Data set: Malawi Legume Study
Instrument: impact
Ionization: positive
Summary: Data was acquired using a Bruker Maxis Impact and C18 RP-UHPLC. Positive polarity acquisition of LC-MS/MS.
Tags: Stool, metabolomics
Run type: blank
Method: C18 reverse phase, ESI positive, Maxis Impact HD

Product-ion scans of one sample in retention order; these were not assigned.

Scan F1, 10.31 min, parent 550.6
No.,mass,INTENSITY
1,91.0,2
2,163.0,1
3,171.0,1
4,176.0,2
5,184.2,1
6,200.9,1
7,223.1,1
8,227.0,5
9,259.9,1
10,285.0,1
11,294.9,2
12,296.3,1
13,296.8,2
14,297.3,1
15,298.3,7
16,299.4,3
17,302.9,1
18,311.0,1
19,312.0,2
20,383.0,2
21,384.9,2
22,416.3,2
23,483.3,2
24,509.1,1
25,548.6,1
26,550.5,2
27,550.6,2
28,550.6,100

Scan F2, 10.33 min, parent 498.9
No.,mass,INTENSITY
1,91.0,34
2,159.0,42
3,227.0,100
4,294.9,8
5,362.9,9
6,497.0,4

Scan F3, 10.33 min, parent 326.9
No.,mass,INTENSITY
1,91.0,100
2,109.0,8
3,159.0,60
4,190.9,6
5,191.0,4
6,208.9,13

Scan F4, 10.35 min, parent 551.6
No.,mass,INTENSITY
1,80.9,7
2,216.9,5
3,221.1,4
4,227.0,9
5,258.0,3
6,258.7,4
7,269.0,4
8,269.3,3
9,280.9,3
10,281.0,4
11,296.3,3
12,298.3,35
13,299.3,7
14,300.4,5
15,315.2,4
16,335.2,4
17,341.0,3
18,345.2,6
19,351.0,4
20,414.0,4
21,415.0,5
22,469.3,6
23,483.0,4
24,512.2,3
25,512.9,4
26,549.9,3
27,551.4,4
28,551.6,100

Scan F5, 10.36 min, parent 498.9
No.,mass,INTENSITY
1,91.0,19
2,159.0,36
3,227.0,100
4,362.9,12

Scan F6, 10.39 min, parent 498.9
No.,mass,INTENSITY
1,91.0,34
2,159.0,40
3,177.0,6
4,227.0,100
5,228.0,4
6,294.9,7
7,362.9,10
8,363.0,6

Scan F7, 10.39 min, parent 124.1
No.,mass,INTENSITY
1,107.1,2
2,124.0,7
3,124.1,100

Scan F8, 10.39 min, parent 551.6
No.,mass,INTENSITY
1,87.0,3
2,159.0,4
3,177.0,4
4,190.9,6
5,205.0,4
6,207.0,4
7,223.0,5
8,224.0,5
9,226.9,3
10,227.0,5
11,253.0,3
12,269.3,4
13,276.9,4
14,298.3,38
15,299.4,6
16,300.0,4
17,301.5,5
18,393.2,3
19,405.0,3
20,451.3,4
21,473.0,3
22,482.9,4
23,509.3,4
24,547.5,4
25,548.4,3
26,549.4,4
27,549.6,3
28,551.6,100

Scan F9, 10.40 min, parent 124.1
No.,mass,INTENSITY
1,82.1,1
2,83.1,3
3,123.8,1
4,124.0,8
5,124.0,1
6,124.0,2
7,124.1,3
8,124.1,100

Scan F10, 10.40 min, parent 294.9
No.,mass,INTENSITY
1,91.0,100
2,159.0,84
3,160.0,7
4,227.0,58

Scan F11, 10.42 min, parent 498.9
No.,mass,INTENSITY
1,91.0,13
2,159.0,25
3,227.0,100
4,362.9,11
5,430.9,6

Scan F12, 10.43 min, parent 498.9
No.,mass,INTENSITY
1,91.0,38
2,159.0,26
3,227.0,100
4,294.9,8
5,362.9,9

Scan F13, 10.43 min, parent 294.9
No.,mass,INTENSITY
1,91.0,100
2,159.0,61
3,227.0,46

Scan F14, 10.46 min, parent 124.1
No.,mass,INTENSITY
1,80.0,1
2,83.0,1
3,124.0,4
4,124.0,2
5,124.1,100

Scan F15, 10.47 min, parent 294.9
No.,mass,INTENSITY
1,91.0,76
2,159.0,100
3,227.0,92

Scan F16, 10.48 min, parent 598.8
No.,mass,INTENSITY
1,91.0,38
2,159.0,22
3,196.0,11
4,197.0,6
5,218.9,7
6,227.0,100
7,294.9,25
8,325.0,7
9,327.9,6
10,331.9,6
11,336.9,6
12,362.0,7
13,362.9,38
14,368.9,6
15,392.8,7
16,395.0,7
17,397.1,8
18,413.0,7
19,430.9,14
20,431.9,11
21,433.0,8
22,460.9,8
23,464.2,6
24,467.9,7
25,559.0,6
26,595.4,9
27,598.5,8
28,599.0,6

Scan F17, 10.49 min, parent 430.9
No.,mass,INTENSITY
1,91.0,22
2,159.0,17
3,227.0,100
4,362.9,4

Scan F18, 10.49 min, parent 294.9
No.,mass,INTENSITY
1,91.0,100
2,159.0,76
3,227.0,44
4,228.0,5

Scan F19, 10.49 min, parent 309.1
No.,mass,INTENSITY
1,79.1,5
2,88.0,5
3,91.0,6
4,138.1,7
5,140.2,4
6,141.0,7
7,159.0,11
8,173.0,17
9,175.0,10
10,193.2,4
11,227.0,5
12,239.1,5
13,242.9,9
14,251.1,4
15,259.0,5
16,262.9,4
17,266.2,6
18,289.1,5
19,307.2,10
20,307.2,4
21,309.1,100
22,309.3,9

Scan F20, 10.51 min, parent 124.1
No.,mass,INTENSITY
1,83.1,3
2,84.1,1
3,91.9,1
4,124.0,6
5,124.1,4
6,124.1,100

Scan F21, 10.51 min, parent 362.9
No.,mass,INTENSITY
1,91.0,74
2,159.0,51
3,227.0,100
4,228.0,5
